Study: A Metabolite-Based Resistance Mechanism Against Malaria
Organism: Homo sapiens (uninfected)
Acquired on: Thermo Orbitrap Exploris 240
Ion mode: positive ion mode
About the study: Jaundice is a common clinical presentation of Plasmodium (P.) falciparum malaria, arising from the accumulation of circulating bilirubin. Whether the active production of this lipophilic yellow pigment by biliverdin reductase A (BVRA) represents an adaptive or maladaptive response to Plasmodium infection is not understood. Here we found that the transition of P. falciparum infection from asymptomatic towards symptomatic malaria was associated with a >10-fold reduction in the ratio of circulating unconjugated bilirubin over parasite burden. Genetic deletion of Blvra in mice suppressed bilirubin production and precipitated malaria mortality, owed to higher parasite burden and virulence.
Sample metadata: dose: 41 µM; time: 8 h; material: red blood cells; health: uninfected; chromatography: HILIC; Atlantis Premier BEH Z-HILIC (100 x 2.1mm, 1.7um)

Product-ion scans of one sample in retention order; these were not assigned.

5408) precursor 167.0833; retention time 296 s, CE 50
mass/charge, rel. int.
121.084, 999
120.081, 137
104.058, 86
108.053, 28
103.054, 27
132.053, 24
94.073, 19
80.058, 13
131.081, 11
93.070, 10
92.057, 10

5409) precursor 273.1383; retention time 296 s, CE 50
mass/charge, rel. int.
180.080, 999
167.073, 844
83.893, 710
273.136, 703
139.943, 681

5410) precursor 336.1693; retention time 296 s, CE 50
mass/charge, rel. int.
100.190, 999
57.538, 882
51.844, 881
61.070, 878
278.577, 868
78.813, 848
52.243, 843
60.471, 806
72.089, 799
59.355, 777

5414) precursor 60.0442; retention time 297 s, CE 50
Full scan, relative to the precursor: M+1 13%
mass/charge, rel. int.
60.044, 999
43.018, 367
42.034, 14

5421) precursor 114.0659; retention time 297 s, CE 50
mass/charge, rel. int.
44.049, 999
114.066, 961

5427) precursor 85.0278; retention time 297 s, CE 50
mass/charge, rel. int.
85.028, 999
57.034, 144
45.591, 88
69.489, 70
42.640, 61

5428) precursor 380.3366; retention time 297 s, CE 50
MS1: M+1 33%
mass/charge, rel. int.
154.323, 999
146.823, 931
170.678, 892
201.286, 859
187.765, 856

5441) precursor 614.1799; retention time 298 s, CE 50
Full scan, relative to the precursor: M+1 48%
mass/charge, rel. int.
614.178, 999
496.155, 718
555.167, 702
495.149, 486
481.136, 179
608.130, 123
275.021, 117
129.916, 96

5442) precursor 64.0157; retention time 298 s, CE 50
mass/charge, rel. int.
41.759, 999
45.313, 883
43.109, 711

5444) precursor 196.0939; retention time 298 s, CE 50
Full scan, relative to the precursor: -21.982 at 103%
mass/charge, rel. int.
179.201, 999
88.024, 928
52.962, 894
107.129, 876
136.045, 829
53.908, 817
73.931, 816
85.925, 811
176.213, 797
193.125, 768
51.042, 767
86.121, 767
73.068, 762
118.880, 733
121.902, 719
106.857, 712
66.014, 709
51.045, 699
133.098, 686
87.942, 680
57.032, 676
139.855, 666

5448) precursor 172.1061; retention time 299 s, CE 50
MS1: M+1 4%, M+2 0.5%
mass/charge, rel. int.
126.101, 999
109.074, 100
172.106, 31
137.069, 23
113.069, 22
99.090, 19

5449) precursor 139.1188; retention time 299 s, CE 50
mass/charge, rel. int.
92.110, 999
47.053, 134
46.064, 53
139.119, 48
44.049, 17
